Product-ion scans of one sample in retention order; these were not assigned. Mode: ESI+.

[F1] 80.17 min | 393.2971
375.2392 / 100; 281.1788 / 55; 384.2617 / 39; 322.1376 / 32; 333.2792 / 30; 239.2229 / 30
305.3034 / 26; 311.2172 / 17; 370.7615 / 17; 197.1562 / 15; 243.0916 / 15; 275.2456 / 13
293.0169 / 12; 175.0031 / 12; 263.1850 / 12; 109.1202 / 12; 233.1336 / 11; 271.1081 / 10
374.1239 / 10; 213.0521 / 9; 189.2321 / 9; 219.0334 / 9; 141.0256 / 9; 111.0219 / 8
252.2543 / 8; 149.0988 / 7; 161.1750 / 6; 309.2434 / 6

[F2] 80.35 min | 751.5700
733.7021 / 100; 364.2583 / 78; 365.2776 / 63; 388.4185 / 49; 610.6484 / 33; 392.4221 / 26
390.4166 / 25; 691.5571 / 24; 393.3364 / 22; 277.3080 / 16; 391.3517 / 15; 627.7020 / 15
687.8523 / 14; 615.7568 / 12; 361.1617 / 11; 708.9570 / 11; 327.7237 / 11; 735.1165 / 10
600.5659 / 10; 569.4893 / 9; 359.4170 / 9; 516.2810 / 9; 716.1894 / 9; 644.4872 / 8
701.1929 / 8; 193.2346 / 8; 273.1682 / 8; 650.4763 / 8

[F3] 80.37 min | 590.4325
573.4608 / 100; 572.7141 / 36; 530.3571 / 14; 547.9064 / 6; 399.3830 / 5; 264.1980 / 5
255.2222 / 4; 537.5901 / 4

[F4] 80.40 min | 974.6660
956.9342 / 100; 914.6436 / 48; 655.8329 / 36; 889.6859 / 32; 958.2386 / 30; 295.6771 / 27
838.5402 / 25; 917.1445 / 25; 302.7239 / 23; 756.7151 / 23; 703.9355 / 21; 565.6058 / 20
842.0331 / 20; 664.7592 / 20; 729.8896 / 19; 900.6302 / 19; 905.0353 / 18; 576.8537 / 17
630.7793 / 17; 661.8353 / 17; 650.7527 / 15; 662.5516 / 14; 564.7348 / 13; 937.9996 / 13
887.7188 / 12; 577.7643 / 12; 509.3633 / 12; 605.4882 / 11

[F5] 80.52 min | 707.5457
184.1353 / 100; 689.6666 / 37; 581.5505 / 23; 592.4742 / 14; 609.9532 / 13; 185.0259 / 11
688.9037 / 11; 561.5208 / 11; 497.4343 / 10; 580.5568 / 9; 471.9127 / 8; 284.2795 / 7
467.3185 / 7; 690.5097 / 6; 647.2486 / 5; 395.3806 / 4; 564.6081 / 4; 663.8113 / 4
421.3035 / 4

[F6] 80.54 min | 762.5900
184.0070 / 100; 577.6168 / 53; 185.0049 / 22; 186.0248 / 8; 378.3368 / 7; 745.8364 / 6
744.7662 / 6; 621.5992 / 6; 735.2352 / 5; 702.6883 / 4

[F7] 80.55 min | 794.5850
184.0731 / 100; 198.9737 / 17; 523.4744 / 13; 549.4871 / 11; 132.1382 / 6; 109.1018 / 6
521.4530 / 5; 205.1388 / 4; 383.9993 / 4; 438.7030 / 4; 252.0392 / 4; 135.9782 / 4
635.2290 / 4; 463.2138 / 4; 148.9432 / 4

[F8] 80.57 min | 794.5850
523.5977 / 100; 549.5471 / 43; 521.4722 / 43; 653.6627 / 33; 735.7263 / 22; 495.4527 / 20
537.4974 / 14; 535.5865 / 13; 184.1233 / 12; 551.4875 / 11; 459.2569 / 10; 776.7679 / 10
509.6063 / 9; 577.7329 / 9; 777.6562 / 8; 522.7360 / 7; 457.2931 / 6; 563.7504 / 5
199.0580 / 4; 437.1752 / 4

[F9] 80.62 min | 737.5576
263.2783 / 100; 719.8308 / 94; 475.3637 / 31; 601.5494 / 21; 301.3523 / 21; 596.1307 / 18
702.6578 / 15; 603.7000 / 13; 519.4544 / 12; 451.7646 / 11; 719.0865 / 11; 478.5001 / 11
509.5139 / 10; 655.2971 / 10; 265.2615 / 10; 419.3258 / 10; 465.4203 / 10; 401.2933 / 9
623.6067 / 9; 303.2784 / 9; 720.7653 / 9; 492.4388 / 9; 455.3677 / 9; 408.4914 / 8
565.6709 / 8; 607.4883 / 8; 547.5294 / 8; 729.7680 / 8

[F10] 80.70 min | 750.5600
364.2679 / 100; 390.3035 / 59; 387.3257 / 44; 732.6337 / 39; 361.3485 / 21; 392.3436 / 19
609.5794 / 19; 359.3947 / 13; 626.6600 / 11; 707.4789 / 9; 507.5693 / 8; 386.2461 / 6
479.4942 / 6; 493.5086 / 5; 365.3757 / 5; 366.3603 / 5; 485.5204 / 4; 184.2017 / 4
607.7747 / 4

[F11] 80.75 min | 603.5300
265.2146 / 100; 341.3217 / 87; 585.6844 / 25; 333.2022 / 20; 247.2164 / 18; 339.3002 / 17
586.5318 / 16; 529.6655 / 16; 321.3498 / 16; 319.3667 / 14; 567.5023 / 7; 165.1862 / 6
525.5297 / 6; 149.1798 / 6; 519.2906 / 5; 277.2946 / 5; 263.2712 / 5; 521.3600 / 5
540.3641 / 5; 267.2454 / 5; 245.2639 / 5; 557.3937 / 5; 291.3111 / 4; 492.8379 / 4
193.2199 / 4

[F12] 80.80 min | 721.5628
595.3824 / 100; 184.0296 / 47; 661.5339 / 38; 606.4952 / 27; 704.5341 / 25; 703.7111 / 20
597.6143 / 16; 596.4245 / 15; 638.2712 / 10; 185.0500 / 10; 469.2717 / 9; 580.6343 / 8
481.5238 / 5; 313.3206 / 5; 451.2974 / 5; 518.4121 / 4; 637.2495 / 4

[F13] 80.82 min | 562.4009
544.5048 / 100; 405.3519 / 24; 545.5070 / 24; 419.2498 / 14; 478.4370 / 13; 245.2417 / 10
426.1903 / 9; 502.7831 / 8; 238.2270 / 8; 310.0258 / 7; 292.1055 / 7; 259.1544 / 7
527.5532 / 7; 282.3333 / 7; 265.3305 / 7; 279.2995 / 6; 465.6556 / 6; 420.3422 / 6
521.2815 / 6; 319.3241 / 6; 491.4697 / 6; 305.2712 / 6; 256.2537 / 5; 459.2885 / 5
240.1483 / 5; 518.7649 / 5; 526.4601 / 4; 325.3536 / 4

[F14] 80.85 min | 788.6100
184.0175 / 100; 603.6147 / 49; 729.5369 / 27; 771.7229 / 15; 647.6301 / 14; 746.6615 / 7
531.3193 / 7; 391.4617 / 7; 745.6622 / 7; 607.4336 / 6; 450.2661 / 6; 504.4632 / 5
703.6209 / 5; 545.6255 / 5; 560.6216 / 5; 477.3737 / 4; 665.6015 / 4

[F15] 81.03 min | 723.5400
599.5421 / 100; 705.7326 / 14; 597.4203 / 12; 706.5982 / 11; 249.2363 / 10; 625.6494 / 9
692.7007 / 9; 364.3401 / 8; 365.2717 / 7; 663.5562 / 6; 360.2269 / 5; 679.7087 / 5

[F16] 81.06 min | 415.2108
119.0521 / 100; 295.0979 / 18; 397.2299 / 11; 277.1314 / 8; 133.0507 / 7; 127.1068 / 7

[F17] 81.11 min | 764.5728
623.5696 / 100; 493.5451 / 88; 507.5579 / 45; 547.6426 / 45; 746.6354 / 36; 184.0490 / 33
521.5958 / 33; 747.4673 / 25; 729.3928 / 21; 705.4501 / 21; 378.3307 / 19; 721.5764 / 18
549.7045 / 14; 519.4913 / 14; 654.8746 / 13; 629.4469 / 13; 748.1128 / 12; 329.2361 / 12
283.3413 / 12; 624.7770 / 12; 652.8578 / 12; 339.3615 / 11; 645.7753 / 11; 669.3581 / 11
476.4565 / 10; 533.5651 / 10; 678.0992 / 10; 605.8946 / 10

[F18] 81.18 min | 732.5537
183.9989 / 100; 715.6795 / 21; 591.4481 / 12; 714.7996 / 7

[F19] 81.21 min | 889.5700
629.5695 / 100; 505.3201 / 80; 871.7621 / 51; 282.9964 / 43; 872.7457 / 41; 804.7236 / 38
590.6636 / 37; 607.6593 / 26; 605.1182 / 23; 758.7554 / 22; 284.1149 / 21; 487.3473 / 17
829.8610 / 15; 870.8278 / 15; 451.3716 / 14; 689.9706 / 14; 589.6458 / 13; 236.0433 / 13
828.7315 / 13; 722.6823 / 12; 627.5801 / 11; 537.7274 / 11; 630.7958 / 10; 749.0666 / 10
699.9597 / 10; 679.5272 / 9; 632.7339 / 9; 601.6695 / 9

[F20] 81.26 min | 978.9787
978.9714 / 100; 962.0357 / 11; 697.7559 / 9; 633.6627 / 8; 691.7567 / 8; 960.9808 / 7
679.6883 / 6; 676.0046 / 5; 579.4651 / 5; 612.8384 / 5; 943.0104 / 5; 723.7106 / 5
893.6433 / 4; 726.0117 / 4; 648.8945 / 4; 697.0651 / 4; 551.4314 / 4; 603.7348 / 4
309.2958 / 4; 593.5577 / 4; 549.7238 / 4; 707.9319 / 3; 583.6456 / 3; 836.9521 / 3
585.5912 / 3; 847.7621 / 3; 422.4243 / 2; 669.7922 / 2

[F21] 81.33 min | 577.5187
265.2840 / 100; 577.5116 / 98; 239.2491 / 56; 321.3240 / 31; 247.2969 / 18; 341.3408 / 14
313.3340 / 12; 237.2049 / 9; 569.0044 / 9; 151.1753 / 9; 503.5517 / 9; 149.0816 / 8
559.5946 / 8; 266.3124 / 8; 135.1189 / 8; 137.1324 / 7; 560.5720 / 7; 221.2372 / 5
219.1710 / 5; 267.2490 / 5; 121.0882 / 5; 165.1512 / 4

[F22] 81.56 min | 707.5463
184.0404 / 100; 689.7050 / 60; 583.6287 / 35; 581.4076 / 34; 185.1830 / 24; 561.5864 / 20
451.4800 / 18; 484.3567 / 14; 680.5644 / 14; 691.2736 / 13; 651.5162 / 12; 455.3473 / 12
647.6418 / 12; 690.4732 / 11; 648.7435 / 11; 574.4374 / 10; 621.8007 / 9; 289.2100 / 9
623.2619 / 9; 580.5391 / 8; 609.6091 / 8; 630.4155 / 7; 622.5145 / 7; 409.4477 / 7
483.3248 / 6; 636.7012 / 6; 437.3619 / 6; 572.3375 / 6

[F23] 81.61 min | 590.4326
573.5032 / 100; 572.4684 / 27; 477.4054 / 6; 478.2894 / 6; 554.3090 / 5; 280.3386 / 5
529.4109 / 4

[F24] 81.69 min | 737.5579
263.2224 / 100; 719.6932 / 61; 613.5927 / 39; 720.5740 / 28; 663.4893 / 26; 519.2619 / 21
475.2604 / 20; 596.6485 / 19; 465.3989 / 17; 664.5485 / 17; 591.6303 / 14; 321.3056 / 13
327.2133 / 13; 489.8171 / 13; 677.5587 / 13; 694.5997 / 12; 235.1007 / 12; 495.5814 / 11
721.2100 / 11; 708.1888 / 11; 471.2639 / 10; 627.8755 / 9; 456.3344 / 9; 601.6390 / 8
361.4273 / 8; 184.1840 / 8; 452.5154 / 7; 551.6420 / 7

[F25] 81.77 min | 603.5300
265.1867 / 100; 341.3564 / 88; 585.4822 / 36; 263.2563 / 34; 319.1038 / 29; 529.6198 / 27
321.3779 / 23; 247.2767 / 16; 135.0947 / 15; 305.2072 / 11; 586.5894 / 11; 333.2167 / 10
163.1211 / 10; 267.2496 / 10; 339.4198 / 9; 291.3398 / 8; 547.5011 / 8; 342.3365 / 7
245.2222 / 7; 266.2490 / 7; 273.2855 / 6; 491.4176 / 6; 237.0684 / 6; 149.1313 / 6
175.2138 / 5; 519.3466 / 5; 159.0535 / 5; 177.2110 / 5

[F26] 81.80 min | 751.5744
733.6431 / 100; 364.3098 / 82; 390.3019 / 80; 388.3858 / 47; 365.3112 / 47; 392.4565 / 45
277.3303 / 43; 387.4340 / 31; 627.6790 / 29; 391.3207 / 24; 480.6855 / 23; 362.3644 / 22
359.2175 / 20; 441.4893 / 16; 692.4894 / 16; 743.1981 / 16; 610.6527 / 15; 495.4688 / 15
366.0123 / 14; 173.2038 / 14; 519.5407 / 13; 508.5855 / 13; 555.6224 / 13; 703.5479 / 13
444.3392 / 11; 691.2723 / 11; 479.4631 / 9; 600.2690 / 9

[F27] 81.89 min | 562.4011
544.5959 / 100; 545.5025 / 54; 543.8159 / 36; 461.1812 / 25; 527.4761 / 22; 502.4141 / 22
307.1233 / 21; 311.3493 / 20; 326.3781 / 20; 405.4176 / 18; 526.6627 / 18; 151.0818 / 17
185.0948 / 16; 492.5326 / 15; 530.9395 / 15; 553.9923 / 14; 392.3247 / 14; 280.2888 / 12
320.1743 / 12; 284.2441 / 12; 324.2964 / 11; 309.0687 / 11; 351.6794 / 11; 512.7747 / 11
529.6594 / 11; 168.1353 / 11; 412.0063 / 11; 474.1905 / 10

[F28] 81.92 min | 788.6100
184.0102 / 100; 603.6072 / 18; 647.5200 / 11; 771.7234 / 11; 729.5803 / 10; 770.6755 / 7
745.5614 / 6; 184.9990 / 6; 559.6233 / 5

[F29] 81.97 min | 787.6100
184.0068 / 100; 606.4354 / 32; 769.7415 / 29; 745.4730 / 16; 185.0967 / 15; 545.4995 / 14
531.5091 / 14; 530.4992 / 10; 558.5498 / 9; 615.6240 / 7; 559.5552 / 6; 459.9582 / 6
506.3537 / 6; 523.5869 / 5; 517.5860 / 5; 768.8627 / 5; 682.3160 / 5; 651.7888 / 5
729.5820 / 4; 449.3633 / 4; 441.2000 / 4; 401.4575 / 4

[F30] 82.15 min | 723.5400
599.6590 / 100; 706.4175 / 27; 249.2766 / 14; 577.7179 / 12; 664.5734 / 12; 625.6432 / 10
360.3740 / 9; 681.6238 / 9; 608.5611 / 9; 365.4084 / 9; 705.2607 / 8; 298.6892 / 8
596.3986 / 8; 677.6345 / 6; 680.7077 / 6; 663.6406 / 5; 456.5516 / 5; 611.6796 / 5
363.4070 / 4; 424.3466 / 4; 300.2612 / 4

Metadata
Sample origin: Homo sapiens
Mass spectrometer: LTQ Orbitrap Velos
Preparation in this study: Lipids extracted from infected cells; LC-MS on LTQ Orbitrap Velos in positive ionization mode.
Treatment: icSARS-CoV delta ORF6 mutant infection
Dose: MOI 5
Strain: 2B4
Material: cells
Time: 24 h post-infection
Method: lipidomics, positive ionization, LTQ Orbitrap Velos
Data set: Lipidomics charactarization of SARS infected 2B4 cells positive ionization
